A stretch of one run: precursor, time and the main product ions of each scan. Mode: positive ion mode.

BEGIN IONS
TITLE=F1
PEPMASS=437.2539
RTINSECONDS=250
116.0710 8
120.0842 8
145.9669 8
159.1174 17
175.0573 8
181.9442 8
182.1508 8
217.1167 8
218.9928 8
225.0950 8
242.1610 8
242.9752 8
256.9768 8
308.1672 17
338.1757 25
407.2324 17
419.1388 25
437.2554 100
END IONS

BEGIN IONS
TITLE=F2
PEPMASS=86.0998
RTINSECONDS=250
40.9200 3
41.0406 100
42.0360 4
43.0553 42
44.0523 18
44.9232 3
47.0531 3
48.0103 3
51.0273 3
53.0160 4
53.9399 3
56.0503 4
57.0628 7
62.0728 3
69.0738 11
70.0631 4
71.0571 4
86.0975 21
END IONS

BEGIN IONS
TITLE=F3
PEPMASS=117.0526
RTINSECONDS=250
42.0314 3
43.0313 20
44.0505 3
44.9787 6
46.9972 16
48.9999 10
54.0339 27
54.9885 6
58.0661 3
62.0053 3
71.9543 3
73.9952 6
79.9972 3
89.0194 46
90.0567 3
102.0263 100
102.8926 3
117.0543 6
END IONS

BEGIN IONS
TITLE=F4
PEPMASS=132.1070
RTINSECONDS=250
41.0397 30
43.0562 66
44.0514 100
69.0726 3
86.0988 30
END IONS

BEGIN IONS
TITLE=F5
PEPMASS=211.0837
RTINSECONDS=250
41.0388 5
42.0360 5
44.0514 20
48.9841 5
50.9300 5
56.0524 5
56.9651 100
69.0750 5
71.1033 5
81.9968 10
86.0988 85
100.9927 31
108.0141 28
122.0341 10
124.0466 10
128.9910 10
140.0432 10
170.0564 10
END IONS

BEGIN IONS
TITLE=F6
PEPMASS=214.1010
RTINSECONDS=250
42.9134 13
46.9365 13
56.9651 38
58.0640 13
63.9334 13
77.0409 13
83.0027 38
85.1002 13
86.0988 100
97.0602 13
108.0185 13
111.0069 26
112.0354 13
112.9252 26
123.0063 26
124.0122 26
154.9350 26
168.0938 38
END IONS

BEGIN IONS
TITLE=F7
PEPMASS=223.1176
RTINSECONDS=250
42.0351 10
59.0609 24
77.0397 4
91.0571 57
95.0520 30
98.9789 13
99.9812 3
103.0566 3
107.0508 13
118.0661 3
119.0531 74
121.0657 3
123.0469 78
136.0801 100
147.0472 22
160.0815 3
165.0575 19
177.1050 7
END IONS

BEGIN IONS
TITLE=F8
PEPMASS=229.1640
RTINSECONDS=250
56.9673 4
70.0666 100
86.1001 7
91.0597 6
95.0562 6
98.9775 6
116.0696 9
119.0531 9
120.0858 4
121.0642 4
123.0453 23
136.0785 13
146.9228 6
183.1043 4
202.9793 4
END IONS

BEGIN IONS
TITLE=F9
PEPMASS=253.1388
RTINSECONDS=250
45.0353 11
55.0562 11
56.9673 100
60.0522 11
65.9801 11
67.9791 22
70.0690 22
72.0772 11
72.9628 11
81.9968 11
83.9773 11
85.0704 11
86.0975 22
123.0593 22
124.0404 22
125.0473 22
140.0432 22
171.0548 22
END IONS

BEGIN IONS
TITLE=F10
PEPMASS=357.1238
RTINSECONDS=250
59.0512 12
60.0598 12
64.0582 12
72.0831 12
74.0750 23
86.1001 12
89.0751 12
98.9789 23
99.9812 12
109.0316 12
114.0661 23
136.0670 12
141.0211 12
152.0656 12
154.9438 12
214.9603 47
256.9724 23
357.1273 100
END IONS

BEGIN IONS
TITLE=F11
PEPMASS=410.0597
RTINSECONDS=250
44.0206 4
86.1001 4
149.0290 7
166.0955 7
174.0417 11
176.0443 7
204.0399 27
214.9603 19
230.0774 11
238.0063 15
252.0645 11
308.9623 7
328.0521 100
334.0663 7
346.0651 7
351.1161 7
369.1192 15
410.0651 11
END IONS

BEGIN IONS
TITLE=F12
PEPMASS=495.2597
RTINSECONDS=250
59.0577 4
77.9130 4
97.0658 4
116.0666 4
120.0889 9
132.1045 13
133.1306 4
175.1299 13
190.1113 9
199.8241 4
226.1126 9
305.1674 22
328.0572 24
346.1383 9
391.1053 9
441.7753 9
454.0980 9
495.2649 100
END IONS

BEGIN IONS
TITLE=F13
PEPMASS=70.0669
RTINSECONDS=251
40.0286 43
40.9956 43
43.0572 43
43.7414 50
44.9411 43
46.9692 43
48.9212 43
53.0385 43
54.4157 50
54.5734 43
55.1073 43
55.3392 43
55.7235 43
56.1155 43
56.3199 43
56.8157 50
66.6565 50
70.0678 100
END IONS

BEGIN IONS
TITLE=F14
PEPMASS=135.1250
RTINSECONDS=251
41.0361 4
41.9231 3
42.0460 15
43.0544 15
43.9200 4
44.0514 68
45.0561 52
46.0740 100
47.0695 4
57.0670 7
58.0661 4
60.0762 4
71.0689 4
72.0915 7
89.1149 33
93.0594 4
108.1135 4
117.0954 4
END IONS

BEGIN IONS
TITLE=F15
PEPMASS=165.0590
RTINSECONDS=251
82.9988 100
101.0110 13
111.0069 55
124.0310 2
END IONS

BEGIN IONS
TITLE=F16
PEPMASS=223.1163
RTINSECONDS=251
42.0360 6
59.0609 22
77.0422 3
82.9988 8
91.0557 44
95.0479 16
98.9762 17
99.9798 3
103.0552 3
107.0537 17
111.0069 5
118.0676 3
119.0516 75
123.0469 90
136.0785 100
147.0489 26
165.0575 16
177.1125 3
END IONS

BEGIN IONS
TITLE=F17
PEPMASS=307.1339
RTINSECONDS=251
59.0609 3
80.0550 3
81.0477 3
86.0962 3
91.0557 6
98.9762 4
118.0707 3
119.0562 4
122.0760 100
123.0484 6
136.0801 7
144.0513 38
147.0489 3
158.0892 3
164.0839 71
174.0436 11
175.0481 15
225.0172 7
END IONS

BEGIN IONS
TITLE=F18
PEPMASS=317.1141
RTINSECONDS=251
48.9792 11
56.9651 11
71.0701 11
81.0464 11
96.0838 22
98.9748 44
112.0503 33
113.9865 33
119.0868 33
122.0698 83
142.0226 22
144.0513 22
147.0847 44
158.0185 70
164.0839 44
186.0102 100
214.9583 22
256.9792 44
END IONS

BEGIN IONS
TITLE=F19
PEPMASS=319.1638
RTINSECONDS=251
98.9831 50
103.8715 50
112.9984 50
113.9926 50
120.0904 50
125.9872 50
130.0675 100
132.0916 50
142.0209 100
145.8414 50
153.0237 50
154.0790 50
154.9333 50
157.0307 50
158.0097 50
168.8745 50
188.0783 100
214.9583 100
END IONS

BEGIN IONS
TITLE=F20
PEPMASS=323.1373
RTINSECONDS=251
45.0485 3
76.0266 3
98.9789 51
105.0032 3
120.0812 3
132.0884 3
138.0760 3
142.0109 3
143.0293 3
151.0068 3
190.0202 7
205.0448 7
207.0420 7
210.0538 7
215.0263 7
240.9990 100
258.9995 10
282.0421 7
END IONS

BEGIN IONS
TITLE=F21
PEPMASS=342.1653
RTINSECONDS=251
42.0351 7
56.9683 10
59.0631 79
70.0666 10
86.0975 7
98.9775 21
124.0498 10
140.0482 7
152.0621 100
153.0237 23
170.0564 97
171.0401 7
187.0831 7
214.9603 10
240.9947 57
283.1454 25
284.1300 26
301.1544 86
END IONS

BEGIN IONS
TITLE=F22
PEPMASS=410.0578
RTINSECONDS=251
59.0609 7
86.0988 7
132.1045 10
149.0204 3
153.0220 7
170.0527 14
189.0161 7
204.0419 17
214.9624 37
219.0220 7
230.0795 10
238.0020 10
252.0623 14
301.1544 17
328.0496 100
339.9563 7
346.0703 14
369.1273 17
END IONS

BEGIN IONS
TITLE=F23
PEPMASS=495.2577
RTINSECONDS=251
56.9726 3
111.8480 3
112.0875 3
113.0731 3
115.0920 3
120.0858 10
125.0960 3
133.0982 3
158.0998 7
174.0566 3
175.1318 14
190.1074 7
305.1772 10
328.0394 14
410.0537 7
417.1418 10
435.1071 7
495.2523 100
END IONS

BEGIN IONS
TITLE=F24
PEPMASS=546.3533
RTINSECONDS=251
86.0988 29
129.1076 72
136.1523 14
192.2079 14
216.9947 14
242.1852 14
247.8961 14
250.1604 14
255.9821 14
260.2064 43
305.1649 14
314.3834 14
336.7946 14
373.3053 29
486.0443 58
486.1558 29
495.2523 43
546.3536 100
END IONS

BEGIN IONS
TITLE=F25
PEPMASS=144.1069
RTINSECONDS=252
42.9411 17
43.0425 17
47.9851 20
55.0584 20
56.0514 40
57.0586 20
58.9801 40
71.0620 20
74.0631 40
75.9496 20
81.0757 20
84.0844 100
85.0939 20
98.1030 20
102.0535 40
102.9727 40
120.8974 20
144.1089 60
END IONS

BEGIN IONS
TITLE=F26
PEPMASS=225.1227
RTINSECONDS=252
56.0514 10
56.9504 10
59.0632 10
62.0198 10
63.9459 10
70.0679 20
74.0606 10
75.9484 10
82.9977 95
84.0793 20
96.0854 20
98.9777 20
101.0098 100
101.9527 40
111.0056 57
119.0273 20
124.0265 50
143.0194 20
END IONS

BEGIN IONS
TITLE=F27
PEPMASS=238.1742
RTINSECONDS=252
59.0470 67
62.8905 33
70.0668 100
74.9413 33
83.0003 33
84.9229 33
87.0588 33
92.8848 33
96.0799 33
98.9791 67
101.0098 67
108.0158 33
111.0056 100
126.0585 67
132.1064 100
136.1148 67
192.0933 67
196.9227 67
END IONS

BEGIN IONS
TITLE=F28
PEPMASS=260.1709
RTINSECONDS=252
86.0990 4
98.9777 100
116.9892 2
END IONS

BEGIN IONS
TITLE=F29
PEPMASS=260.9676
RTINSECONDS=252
52.8933 4
54.9896 4
69.0634 4
85.0213 4
86.1029 8
98.9777 100
99.9799 19
101.9555 4
102.9727 15
104.1124 4
111.0486 4
112.0430 4
123.0611 4
140.0035 4
141.0464 8
158.9707 4
170.0604 4
174.0272 4
END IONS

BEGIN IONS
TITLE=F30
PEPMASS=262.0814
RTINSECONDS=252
56.9472 50
71.0608 50
72.0809 50
82.0008 100
98.9833 100
99.9813 50
100.9703 100
102.9741 50
108.9071 50
112.9478 50
131.0199 50
134.9352 50
140.9246 50
142.0362 100
143.0430 50
147.0134 50
151.9549 50
221.0236 100
END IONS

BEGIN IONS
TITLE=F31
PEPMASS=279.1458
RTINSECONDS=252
57.0714 16
70.0656 3
98.9749 19
116.0759 4
121.0304 4
136.0788 8
149.0293 100
158.9990 4
167.0408 3
201.0541 18
END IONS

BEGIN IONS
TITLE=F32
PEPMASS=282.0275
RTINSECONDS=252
57.0671 5
91.0559 5
98.9791 100
110.9805 5
117.0500 5
118.0694 5
119.0533 5
120.0860 5
130.8639 5
136.0738 10
136.9063 10
137.0856 5
149.0258 34
152.0294 5
154.0479 5
176.0073 10
240.9951 33
279.1095 10
END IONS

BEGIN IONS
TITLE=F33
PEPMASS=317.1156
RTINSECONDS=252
59.0621 13
98.9791 100
113.9898 51
123.9795 13
130.1158 13
140.9830 13
142.0212 25
147.0935 38
158.0170 38
159.0912 25
170.0549 13
186.0105 73
188.0632 13
214.9628 25
230.1930 25
245.0922 25
256.9729 63
274.9855 25
END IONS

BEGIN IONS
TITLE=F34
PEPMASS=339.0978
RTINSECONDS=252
98.9777 28
198.9672 2
212.9851 2
214.9607 4
256.9729 100
274.9925 5
END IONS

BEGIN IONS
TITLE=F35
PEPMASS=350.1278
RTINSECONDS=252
44.0328 33
56.9642 17
70.0668 17
85.9074 17
86.1016 33
98.9763 100
110.9834 17
116.9557 17
120.0829 17
140.0617 17
147.0560 17
148.0872 33
163.0866 17
170.0530 33
176.9875 17
230.0863 83
253.1327 33
256.9706 91
END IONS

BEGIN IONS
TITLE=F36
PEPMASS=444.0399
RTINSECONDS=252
72.0845 17
86.0964 17
120.0814 17
132.1112 17
189.0107 17
204.0222 17
223.8175 17
230.0736 17
234.9509 17
264.0704 34
286.0502 51
312.9453 34
328.0476 34
330.9609 34
362.0368 100
384.1665 34
403.1202 51
444.0446 34
END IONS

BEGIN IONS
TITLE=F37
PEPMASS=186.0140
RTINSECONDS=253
49.9410 11
56.9673 11
58.0651 34
58.9800 23
68.0533 34
76.9387 11
84.0444 23
84.9967 100
85.9946 11
95.0618 11
96.0454 11
97.0271 11
102.0151 11
103.0111 34
103.9748 23
113.0030 75
114.0632 23
119.9012 11
END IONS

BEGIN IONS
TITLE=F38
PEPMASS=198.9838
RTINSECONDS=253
49.0324 7
55.9672 7
56.9652 14
57.9356 21
71.9556 7
83.0041 7
85.9438 14
98.9777 100
99.9785 21
102.9741 7
113.0030 7
113.9852 7
116.9481 14
125.1040 7
126.9721 44
138.9644 14
139.9586 14
144.9587 14
END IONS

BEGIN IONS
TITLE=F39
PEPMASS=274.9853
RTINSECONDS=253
60.9585 8
84.0032 8
86.1015 8
98.9791 100
102.9712 31
111.0100 8
112.0103 16
118.0892 8
130.9314 8
140.0234 8
153.0239 8
157.0204 16
165.0920 8
168.0922 16
169.0958 8
174.0513 8
174.9108 8
214.9647 16
END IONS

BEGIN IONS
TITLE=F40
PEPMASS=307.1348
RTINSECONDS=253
52.0453 2
81.0465 5
82.0338 2
83.8745 2
98.9819 2
102.9741 2
107.9748 2
122.0746 100
126.0410 5
144.0532 42
160.0355 5
164.0877 85
170.0676 5
174.0513 10
175.0483 10
196.9502 5
225.0174 10
286.0334 5
END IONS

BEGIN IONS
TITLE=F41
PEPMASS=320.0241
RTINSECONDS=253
72.9593 33
74.9364 67
81.9664 33
84.0470 67
86.0989 100
94.0532 33
98.9777 100
110.9819 100
116.0728 67
120.0829 33
122.0746 67
140.0068 67
158.9989 100
164.0895 67
175.0465 67
188.0708 67
230.0841 67
238.0088 67
END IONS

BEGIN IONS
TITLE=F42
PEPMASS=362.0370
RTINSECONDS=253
54.9218 25
56.9673 50
98.9791 100
170.0566 75
171.0551 75
172.9461 50
214.9606 75
230.0798 50
231.0871 75
256.9795 100
260.9667 75
270.9822 100
285.1381 50
301.1499 50
302.1677 100
303.1457 50
320.1362 50
321.1403 50
END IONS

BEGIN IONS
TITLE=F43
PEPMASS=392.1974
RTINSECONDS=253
70.0679 50
86.1015 25
116.0728 100
132.1047 25
136.0754 75
139.9868 25
149.0326 50
150.0311 25
152.9943 25
158.9971 25
171.0606 25
191.9647 25
206.0828 25
244.0305 50
286.0287 50
302.1531 50
320.1362 50
332.0457 50
END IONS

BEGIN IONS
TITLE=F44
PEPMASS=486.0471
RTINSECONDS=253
40.0527 20
41.0577 40
85.9373 40
86.1041 20
103.1081 20
137.0690 20
148.8731 20
160.9827 20
224.8320 20
238.7466 20
250.0652 20
252.8822 20
256.9660 20
261.2392 20
328.0526 100
355.0592 40
414.1367 40
418.0670 40
END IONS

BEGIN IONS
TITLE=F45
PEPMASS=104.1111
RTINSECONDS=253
44.0515 32
45.0373 28
58.0683 71
59.0751 6
60.0839 100
104.1109 9
END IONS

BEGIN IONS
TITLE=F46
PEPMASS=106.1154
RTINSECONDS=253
44.0515 8
45.0335 6
47.0396 4
58.0673 100
59.0751 7
60.0839 95
61.0837 3
104.1095 13
END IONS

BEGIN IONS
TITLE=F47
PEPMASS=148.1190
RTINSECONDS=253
40.0278 12
44.0515 14
45.0363 43
48.9518 12
49.9956 12
51.9957 12
52.9915 12
55.9284 14
56.0503 29
58.0662 43
60.0817 100
62.9775 14
72.0701 14
85.0822 14
89.0421 29
104.0923 14
130.1077 14
148.1179 43
END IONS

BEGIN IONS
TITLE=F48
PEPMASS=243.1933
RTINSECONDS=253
60.0806 5
104.1095 100
END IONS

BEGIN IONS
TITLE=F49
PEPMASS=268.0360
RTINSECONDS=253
60.0828 4
104.1095 100
105.1128 4
136.0705 23
137.0526 4
223.9835 4
END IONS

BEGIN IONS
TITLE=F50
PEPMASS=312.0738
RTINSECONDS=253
56.9663 8
72.9641 4
83.9775 6
84.9604 4
86.1015 4
98.9791 25
109.0010 4
124.0452 4
140.0450 8
142.0580 4
152.0450 4
153.0256 4
170.0548 100
188.0708 11
198.9829 15
211.0778 4
230.0777 8
312.0757 8
END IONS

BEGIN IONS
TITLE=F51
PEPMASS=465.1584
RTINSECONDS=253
61.0870 50
98.0863 100
176.0781 100
183.1008 50
214.1105 100
214.9606 100
217.0343 50
224.1476 50
240.1841 50
241.1696 50
278.1100 50
287.1683 50
292.1721 50
323.2391 50
328.0322 50
342.0251 50
359.2663 100
465.1590 100
END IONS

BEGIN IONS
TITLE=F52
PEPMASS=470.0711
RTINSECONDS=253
318.2556 30
337.0814 30
339.1074 44
357.1172 100
413.6736 59
END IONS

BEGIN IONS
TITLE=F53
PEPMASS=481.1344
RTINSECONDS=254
58.0608 2
100.1148 2
154.0862 2
167.0080 2
167.2115 2
230.0884 12
242.0783 2
248.0934 5
250.7168 2
260.0911 5
290.1075 5
301.1572 5
320.1211 10
328.0576 5
329.1302 5
399.1316 29
417.1423 5
470.2041 100
END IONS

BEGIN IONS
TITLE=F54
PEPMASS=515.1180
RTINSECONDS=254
132.0982 7
134.0339 7
163.9311 7
171.0532 7
173.9697 7
183.8432 7
207.8316 7
212.2309 7
264.0680 14
383.1505 28
384.1498 100
399.1344 21
453.8171 14
454.2393 14
455.2313 85
473.2198 14
474.1895 28
481.1372 14
END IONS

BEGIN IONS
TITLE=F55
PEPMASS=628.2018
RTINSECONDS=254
44.0627 20
73.9155 20
133.0611 20
134.1022 20
154.0984 20
157.0468 20
176.8117 20
219.0681 20
224.9521 20
230.0649 20
262.9889 20
314.2194 20
340.9863 20
346.1780 20
428.7260 40
455.2163 40
497.2034 40
628.1958 100
END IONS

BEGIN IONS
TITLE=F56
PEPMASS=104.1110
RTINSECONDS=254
44.0524 31
45.0372 25
58.0683 68
59.0761 6
60.0838 100
104.1108 9
END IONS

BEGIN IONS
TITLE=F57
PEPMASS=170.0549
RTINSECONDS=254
44.0496 6
45.0353 6
56.9662 9
58.0672 81
59.0739 9
60.0816 100
104.1094 17
END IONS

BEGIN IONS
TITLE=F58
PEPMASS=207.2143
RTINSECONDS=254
60.0816 5
104.1094 100
END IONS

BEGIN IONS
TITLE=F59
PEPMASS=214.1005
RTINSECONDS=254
41.0397 11
44.0496 27
56.0482 11
58.0683 11
69.0726 59
82.9976 100
86.0975 70
97.0686 5
98.9804 5
100.0276 16
101.0068 16
104.1108 90
109.9935 5
111.0084 22
112.0756 5
119.1053 5
124.0999 11
168.0920 27
END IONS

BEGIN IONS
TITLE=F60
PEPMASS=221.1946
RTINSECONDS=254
60.0816 4
104.1094 100
END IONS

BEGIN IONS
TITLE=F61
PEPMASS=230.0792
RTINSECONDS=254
54.9864 4
56.9651 6
60.0816 3
71.9520 2
98.9762 63
104.1094 100
153.0255 2
END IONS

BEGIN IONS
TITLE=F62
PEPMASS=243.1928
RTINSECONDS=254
60.0816 3
104.1094 100
END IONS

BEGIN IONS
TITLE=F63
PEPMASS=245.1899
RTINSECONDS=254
60.0827 5
104.1094 100
105.1141 2
END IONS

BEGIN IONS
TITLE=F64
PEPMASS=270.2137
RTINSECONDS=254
60.0805 3
104.1094 100
170.0528 2
END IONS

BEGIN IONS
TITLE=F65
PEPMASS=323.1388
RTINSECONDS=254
45.0325 9
50.0303 9
69.0423 9
86.1027 28
98.9762 38
104.1108 100
122.0310 9
129.9361 9
132.1094 9
134.8256 9
146.0129 19
162.0685 28
171.0733 28
210.0538 19
238.0345 19
240.0531 19
240.9947 47
323.1427 28
END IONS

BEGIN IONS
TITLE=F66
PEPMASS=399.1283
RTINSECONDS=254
71.0879 5
97.8830 5
98.9818 5
102.0632 5
136.9110 5
137.1759 5
145.9127 5
149.9259 5
268.0334 14
286.0378 59
287.1370 9
313.0144 9
313.1413 18
322.1506 9
342.0533 14
354.0982 9
358.1293 14
399.1227 100
END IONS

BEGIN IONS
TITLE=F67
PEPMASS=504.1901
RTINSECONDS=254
42.0068 2
46.0625 2
72.0832 4
110.0126 2
127.1573 2
127.9080 2
136.8403 2
161.8056 2
167.0514 2
246.9765 2
250.2494 2
252.0534 2
253.0294 2
286.0497 4
313.1438 4
384.1576 4
399.1423 4
504.1903 100
END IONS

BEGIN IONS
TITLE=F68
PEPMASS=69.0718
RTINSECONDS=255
40.0553 86
41.0415 100
41.9540 86
42.4598 100
44.9439 86
45.4323 100
45.9577 100
47.9257 86
48.1790 100
48.5327 100
49.0373 100
49.1525 100
51.7264 100
54.3308 100
56.1482 100
56.8676 100
62.1714 100
63.7044 100
END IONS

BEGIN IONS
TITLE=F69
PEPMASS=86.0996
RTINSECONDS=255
41.0397 54
42.0351 62
43.0406 7
44.0505 100
56.0513 100
57.0585 84
58.0683 5
69.0715 5
70.0655 22
71.0725 3
END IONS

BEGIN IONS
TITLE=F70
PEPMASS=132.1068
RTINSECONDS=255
41.0397 58
42.0342 2
43.0553 4
44.0505 100
45.0344 4
56.0513 8
57.0585 16
58.0661 5
69.0715 76
86.0988 76
END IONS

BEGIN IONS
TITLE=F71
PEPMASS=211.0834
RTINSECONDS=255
41.0397 4
44.0524 11
56.0513 9
56.9673 18
58.0672 5
69.0726 60
70.0702 2
83.9786 3
86.0975 100
108.0156 7
122.0310 3
END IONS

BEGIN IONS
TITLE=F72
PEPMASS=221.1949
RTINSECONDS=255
60.0816 4
104.1108 100
END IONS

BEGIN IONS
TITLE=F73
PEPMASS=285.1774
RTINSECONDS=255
60.0816 4
104.1094 100
END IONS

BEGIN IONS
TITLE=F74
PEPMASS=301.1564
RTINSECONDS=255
56.9662 18
72.9616 5
82.9822 4
83.9761 6
86.0975 20
108.0141 3
111.0143 3
124.0451 6
125.0316 2
140.0415 9
152.0448 3
153.0237 19
170.0546 100
179.0630 8
188.0648 7
283.1383 2
301.1519 6
END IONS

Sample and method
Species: Homo sapiens
Mass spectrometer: ABI Sciex 6600 TripleTOF
Study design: Untargeted metabolomics of MCF-7 breast cancer cells comparing control cells with YEATS4 knockdown cells. The study tests how this histone crotonylation reader affects fatty acid metabolism. Pooled QC samples were also run.
Sample: strain: MCF-7; material: breast cancer cells; genotype: YEATS9 knockdown; sample source: MCF-7 cell
Title: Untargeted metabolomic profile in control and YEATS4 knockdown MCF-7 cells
